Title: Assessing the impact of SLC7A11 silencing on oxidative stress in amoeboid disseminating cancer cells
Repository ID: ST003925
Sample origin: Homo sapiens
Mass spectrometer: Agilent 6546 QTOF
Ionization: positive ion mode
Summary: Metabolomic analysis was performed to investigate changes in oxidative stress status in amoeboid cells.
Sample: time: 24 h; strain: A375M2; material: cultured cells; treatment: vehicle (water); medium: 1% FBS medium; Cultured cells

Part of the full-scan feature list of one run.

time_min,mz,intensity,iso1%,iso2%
6.49,365.941,1.3e4,-,-
6.49,140.001,1.1e4,-,-
6.49,121.991,1.0e4,-,-
6.49,425.959,7.0e3,-,-
6.49,152.019,5.9e3,-,-
6.49,329.971,5.8e3,-,-
6.50,343.960,3.1e4,14,-
6.50,167.996,1.3e4,-,-
6.50,174.013,9.9e3,-,-
6.50,519.923,7.2e3,-,-
6.50,198.962,6.1e3,-,-
6.52,255.133,1.4e4,-,-
6.52,327.982,9.1e3,24,-
6.52,252.864,7.3e3,-,-
6.55,226.154,1.0e4,22,-
6.62,150.054,9.1e3,-,-
6.62,215.102,6.0e3,-,-
6.67,237.084,9.4e3,17,-
6.69,118.947,6.6e3,-,-
6.70,358.882,5.8e3,-,-
6.72,218.949,5.8e3,-,-
6.74,922.006,8.0e3,-,-
6.77,127.058,1.7e4,12,-
6.79,566.844,1.1e4,-,-
6.79,173.091,9.0e3,-,-
6.79,202.089,7.2e3,-,-
6.79,399.018,5.9e3,-,-
6.80,401.008,1.1e4,18,-
6.80,126.127,7.7e3,-,-
6.80,590.959,6.7e3,-,-
6.80,484.275,5.8e3,-,-
6.85,588.823,7.1e3,-,-
6.89,214.927,1.4e4,-,-
6.90,116.941,2.3e4,-,-
6.92,160.180,6.1e3,-,-
6.92,604.791,5.6e3,-,-
6.94,196.916,9.3e3,-,-
6.95,302.891,1.8e4,-,-
6.95,298.870,1.3e4,-,-
6.97,117.931,1.1e4,-,-
6.99,282.892,6.5e3,-,-
7.00,352.873,6.8e3,-,-
7.02,214.927,1.5e4,-,-
7.04,363.092,1.2e4,-,-
7.04,396.885,8.0e3,-,-
7.05,239.966,1.3e4,-,-
7.07,228.923,1.2e4,-,-
7.07,341.110,8.1e3,-,-
7.07,374.916,6.7e3,-,-
7.09,169.097,1.5e4,-,-
7.09,418.878,8.1e3,-,-
7.10,215.015,1.2e4,-,-
7.12,396.891,6.3e3,-,-
7.14,406.944,1.1e4,-,-
7.15,380.868,8.6e3,-,-
7.17,246.944,5.8e3,-,-
7.20,306.900,6.0e3,-,-
7.22,304.886,9.1e3,-,-
7.24,127.072,7.2e3,-,-
7.25,254.082,9.1e3,-,-
7.27,110.008,1.0e4,-,-
7.27,268.916,7.6e3,-,-
7.29,275.061,1.1e4,-,-
7.29,396.884,6.4e3,-,-
7.29,551.963,6.2e3,-,-
7.30,567.931,1.0e4,39,-
7.30,396.897,7.1e3,-,-
7.30,231.107,6.0e3,-,-
7.30,466.988,5.7e3,-,-
7.30,620.969,5.6e3,-,-
7.32,721.911,7.7e3,-,-
7.32,743.890,6.1e3,-,-
7.32,610.804,5.7e3,-,-
7.34,545.948,1.8e4,-,-
7.34,567.930,1.1e4,36,-
7.34,529.982,1.1e4,-,-
7.34,158.968,7.2e3,-,-
7.35,508.001,2.5e4,-,-
7.35,216.897,6.2e3,-,-
7.37,549.971,1.1e4,-,-
7.39,259.074,3.8e4,-,-
7.39,327.079,3.7e4,-,-
7.39,313.222,3.7e4,24,-
7.39,134.099,3.4e4,-,-
7.39,305.096,3.1e4,-,-
7.39,314.206,3.0e4,-,-
7.39,304.065,2.9e4,-,-
7.39,212.054,2.9e4,-,-
7.39,428.285,2.9e4,27,-
7.39,194.044,2.5e4,-,-
7.39,313.149,2.3e4,-,-
7.39,106.065,2.3e4,-,-
7.39,115.122,2.3e4,-,-
7.39,424.100,2.2e4,-,-
7.39,535.986,2.1e4,-,-
7.39,158.153,2.0e4,-,-
7.39,117.057,1.8e4,-,-
7.39,102.091,1.8e4,-,-
7.39,200.139,1.7e4,-,-
7.39,116.070,1.6e4,-,-
7.39,286.055,1.5e4,-,-
7.39,203.102,1.5e4,-,-
7.39,428.036,1.5e4,-,-
7.39,542.067,1.4e4,-,-
7.39,240.049,1.4e4,-,-
7.39,445.007,1.4e4,-,-
7.39,686.096,1.3e4,-,-
7.39,108.080,1.3e4,-,-
7.39,258.144,1.1e4,-,-
7.39,158.092,1.0e4,-,-
7.39,366.039,9.5e3,-,-
7.39,402.186,9.4e3,-,-
7.39,629.280,9.3e3,-,-
7.39,112.050,8.5e3,-,-
7.39,521.997,8.0e3,-,-
7.39,141.138,7.6e3,-,-
7.39,122.059,7.6e3,-,-
7.39,564.048,7.5e3,-,-
7.39,168.065,7.4e3,-,-
7.39,330.201,7.1e3,-,-
7.39,140.001,6.6e3,-,-
7.39,405.208,6.0e3,-,-
7.39,330.058,5.6e3,-,-
7.40,298.096,3.7e4,-,-
7.40,258.107,3.5e4,-,-
7.40,213.068,3.5e4,-,-
7.40,199.071,3.3e4,-,-
7.40,134.026,3.3e4,-,-
7.40,167.081,3.2e4,-,-
7.40,370.103,2.9e4,17,-
7.40,116.088,2.9e4,-,-
7.40,258.059,2.3e4,-,-
7.40,127.086,2.3e4,-,-
7.40,343.233,2.0e4,-,-
7.40,266.185,2.0e4,-,-
7.40,129.102,1.9e4,-,-
7.40,237.134,1.7e4,-,-
7.40,280.089,1.7e4,-,-
7.40,113.071,1.6e4,-,-
7.40,297.227,1.6e4,-,-
7.40,171.148,1.6e4,-,-
7.40,304.185,1.5e4,-,-
7.40,212.102,1.5e4,-,-
7.40,311.243,1.5e4,-,-
7.40,137.045,1.4e4,-,-
7.40,153.065,1.3e4,-,-
7.40,332.192,1.3e4,-,-
7.40,416.176,1.2e4,-,-
7.40,213.122,1.2e4,-,-
7.40,142.086,1.1e4,-,-
7.40,314.181,1.1e4,-,-
7.40,199.107,1.1e4,-,-
7.40,115.086,1.1e4,-,-
7.40,114.054,1.1e4,-,-
7.40,494.296,1.1e4,-,-
7.40,360.024,1.1e4,-,-
7.40,323.243,1.0e4,-,-
7.40,110.096,9.5e3,-,-
7.40,328.269,9.2e3,-,-
7.40,116.034,9.0e3,-,-
7.40,237.084,8.6e3,-,-
7.40,267.144,8.5e3,-,-
7.40,132.065,8.4e3,-,-
7.40,431.018,8.2e3,-,-
7.40,143.117,7.7e3,-,-
7.40,302.117,7.7e3,-,-
7.40,125.070,7.3e3,-,-
7.40,153.102,7.2e3,-,-
7.40,109.051,7.0e3,-,-
7.40,171.075,7.0e3,-,-
7.40,180.076,6.8e3,-,-
7.40,357.186,6.6e3,-,-
7.40,497.343,6.6e3,-,-
7.40,229.117,6.1e3,-,-
7.40,224.102,5.9e3,-,-
7.42,112.112,3.3e4,12,-
7.42,129.138,2.6e4,-,-
7.42,355.233,2.1e4,-,-
7.42,155.117,1.9e4,-,-
7.42,198.086,1.7e4,-,-
7.42,187.107,1.4e4,-,-
7.42,615.172,1.3e4,-,-
7.42,485.343,9.2e3,-,-
7.42,229.154,8.4e3,-,-
7.44,102.054,2.9e4,-,-
7.44,276.094,2.3e4,-,-
7.44,233.112,1.8e4,-,-
7.44,173.091,1.5e4,-,-
7.44,146.044,1.5e4,-,-
7.44,461.186,1.1e4,-,-
7.44,631.138,9.5e3,-,-
7.44,379.232,8.0e3,-,-
7.44,101.070,6.9e3,-,-
7.45,472.045,3.4e4,15,-
7.45,136.039,1.9e4,-,-
7.45,470.057,1.8e4,26,-
7.45,139.086,1.6e4,-,-
7.45,743.161,1.5e4,-,-
7.45,249.054,1.5e4,-,-
7.45,108.044,1.4e4,-,-
